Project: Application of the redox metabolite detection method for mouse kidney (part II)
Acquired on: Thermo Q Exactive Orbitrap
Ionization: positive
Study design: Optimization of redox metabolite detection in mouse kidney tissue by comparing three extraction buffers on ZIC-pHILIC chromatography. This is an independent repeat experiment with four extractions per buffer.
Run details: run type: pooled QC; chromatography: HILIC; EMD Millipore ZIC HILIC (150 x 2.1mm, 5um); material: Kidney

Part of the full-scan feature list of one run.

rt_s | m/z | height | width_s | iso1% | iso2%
1165 | 339.131 | 3.1e4 | 72 | - | -
1165 | 616.782 | 2.7e4 | 18 | - | -
1165 | 499.205 | 2.7e4 | 31 | - | -
1166 | 242.914 | 7.7e4 | 57 | - | -
1166 | 396.817 | 3.2e4 | 12 | - | -
1166 | 216.066 | 2.9e4 | 15 | - | -
1166 | 612.182 | 2.8e4 | 13 | - | -
1168 | 308.885 | 3.1e5 | 60 | - | -
1168 | 440.828 | 4.8e4 | 39 | - | -
1168 | 220.182 | 3.7e4 | 319 | - | -
1168 | 516.822 | 3.4e4 | 49 | - | -
1168 | 253.923 | 2.8e4 | 37 | - | -
1168 | 772.715 | 2.7e4 | 18 | - | -
1169 | 316.188 | 1.3e5 | 70 | - | -
1169 | 398.872 | 9.2e4 | 52 | - | -
1169 | 454.842 | 6.1e4 | 48 | - | -
1169 | 226.904 | 5.1e4 | 57 | - | -
1169 | 128.958 | 4.7e4 | 19 | - | -
1169 | 202.144 | 3.3e4 | 127 | - | -
1169 | 229.235 | 2.7e4 | 76 | - | -
1171 | 480.821 | 1.3e5 | 46 | - | -
1171 | 131.085 | 2.9e4 | 114 | - | -
1172 | 334.864 | 3.2e4 | 19 | - | -
1172 | 356.897 | 3.1e4 | 7 | - | -
1172 | 142.086 | 2.7e4 | 21 | - | -
1174 | 466.842 | 4.3e4 | 30 | - | -
1174 | 534.813 | 4.1e4 | 36 | - | -
1174 | 842.702 | 3.1e4 | 33 | - | -
1175 | 447.849 | 5.5e4 | 33 | - | -
1175 | 319.895 | 3.9e4 | 42 | - | -
1175 | 273.167 | 3.4e4 | 21 | - | -
1175 | 121.101 | 3.2e4 | 16 | - | -
1177 | 140.971 | 3.0e5 | 67 | - | -
1177 | 374.857 | 2.8e5 | 52 | - | -
1177 | 546.793 | 1.8e5 | 45 | - | -
1177 | 314.902 | 5.9e4 | 34 | - | -
1177 | 290.853 | 5.5e4 | 57 | - | -
1177 | 330.845 | 4.4e4 | 54 | - | -
1177 | 352.899 | 4.3e4 | 37 | - | -
1177 | 622.788 | 4.3e4 | 43 | - | -
